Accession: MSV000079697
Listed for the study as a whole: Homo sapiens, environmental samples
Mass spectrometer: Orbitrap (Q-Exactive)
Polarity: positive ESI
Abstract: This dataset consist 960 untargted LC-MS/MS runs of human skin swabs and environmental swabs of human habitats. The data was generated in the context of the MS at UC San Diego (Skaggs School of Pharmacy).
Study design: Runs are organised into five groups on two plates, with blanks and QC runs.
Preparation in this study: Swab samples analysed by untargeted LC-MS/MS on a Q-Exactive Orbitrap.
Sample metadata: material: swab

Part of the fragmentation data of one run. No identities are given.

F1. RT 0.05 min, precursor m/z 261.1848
#m/z;norm. int.
87.9965;2
116.0544;2
145.1021;2
149.0238;17
150.0282;2
205.1242;5
226.2455;2
261.1846;100

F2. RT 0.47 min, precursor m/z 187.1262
#m/z;norm. int.
81.0712;8
83.0869;23
85.0295;6
88.0220;100
187.1291;60

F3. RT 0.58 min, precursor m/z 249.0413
#m/z;norm. int.
81.0711;4
84.9608;8
90.9488;4
95.0506;3
99.0454;8
107.0866;4
116.9635;23
125.0977;8
132.9591;5
134.9743;15
136.0616;17
158.9753;4
160.9912;8
169.0872;3
176.9868;11
177.9930;3
178.0562;9
178.9999;56
180.9976;3
192.9129;3
196.0052;3
196.0674;4
203.0031;9
203.9404;3
205.0157;67
206.0195;6
208.9460;4
210.9232;3
215.0937;9
222.0213;14
222.0468;35
223.0258;8
226.9589;10
234.9960;9
240.0543;27
249.0417;100

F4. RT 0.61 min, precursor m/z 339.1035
#m/z;norm. int.
87.0451;25
89.0610;19
95.0360;14
95.0504;15
95.0615;14
97.0298;16
110.0721;17
114.0350;16
120.0825;90
121.0409;19
133.0666;18
136.0762;16
139.0427;17
139.0520;100
159.0771;14
163.8325;15
165.0563;16
166.0875;46
206.0944;57
210.0525;19
261.1347;95
269.0308;14
288.2466;16
323.1681;16
334.7708;15

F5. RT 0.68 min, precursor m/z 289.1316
#m/z;norm. int.
81.0709;2
85.0296;2
86.0978;7
90.9778;5
109.0294;2
111.0453;6
113.0722;2
116.0719;4
123.0441;16
127.0404;7
135.0440;12
139.0389;27
147.0452;2
151.0403;4
153.0922;1
159.0795;2
165.0557;2
171.1014;18
173.1308;2
176.1180;8
207.0683;2
212.0739;10
217.1045;43
218.1101;6
230.0808;46
231.0840;10
237.9112;2
248.9025;2
257.1106;9
259.0620;1
267.8865;2
271.0939;2
271.1232;8
272.1252;2
272.1628;2
289.1357;100

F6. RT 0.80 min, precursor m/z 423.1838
#m/z;norm. int.
123.0456;6
139.0407;13
261.1304;64
262.1380;9
409.4771;2
423.1828;100

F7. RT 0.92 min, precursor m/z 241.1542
#m/z;norm. int.
89.0602;100
90.0635;54
90.9480;3
91.0641;12
133.0859;31
134.0893;35
135.0904;9
138.9839;6
154.9789;10
156.9945;17
172.9894;6
175.0051;17
178.1153;5
196.1263;3
198.0210;15
218.9948;16
237.0054;3
241.1542;5

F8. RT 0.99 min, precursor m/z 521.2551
#m/z;norm. int.
195.0632;4
261.0904;4
261.1042;5
261.1303;100
262.1384;14
283.1120;16

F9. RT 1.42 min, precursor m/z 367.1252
#m/z;norm. int.
163.0299;6
189.0430;6
207.0538;13
233.0692;18
251.0799;10
277.0954;24
278.0981;4
321.1214;100
322.1252;17

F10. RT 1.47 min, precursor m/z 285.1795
#m/z;norm. int.
89.0602;100
90.0634;43
91.0641;9
133.0859;36
134.0892;30
135.0903;8
177.1118;5
178.1152;8
285.1805;5

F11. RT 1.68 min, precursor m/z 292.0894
#m/z;norm. int.
123.0441;51
124.0474;11
139.0388;100
140.0421;21
147.0438;17
148.0471;5
161.0594;5
165.0544;17
166.0577;5
179.0700;3
207.0648;9
208.0682;3

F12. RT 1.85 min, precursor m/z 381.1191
#m/z;norm. int.
89.0610;2
97.0298;2
116.9649;2
134.9755;1
160.9912;1
178.9999;9
185.0809;3
205.0155;18
206.0217;2
207.0182;1
219.0347;1
222.0179;5
223.0232;2
231.0345;1
248.0339;6
249.0175;1
249.0415;29
250.0443;5
251.0461;1
263.0612;2
275.0580;4
277.0778;1
292.0598;6
293.0366;1
293.0672;26
294.0699;4
295.0745;2
307.0832;6
308.0869;3
337.0937;31
338.0966;10
339.1041;2
381.1198;100
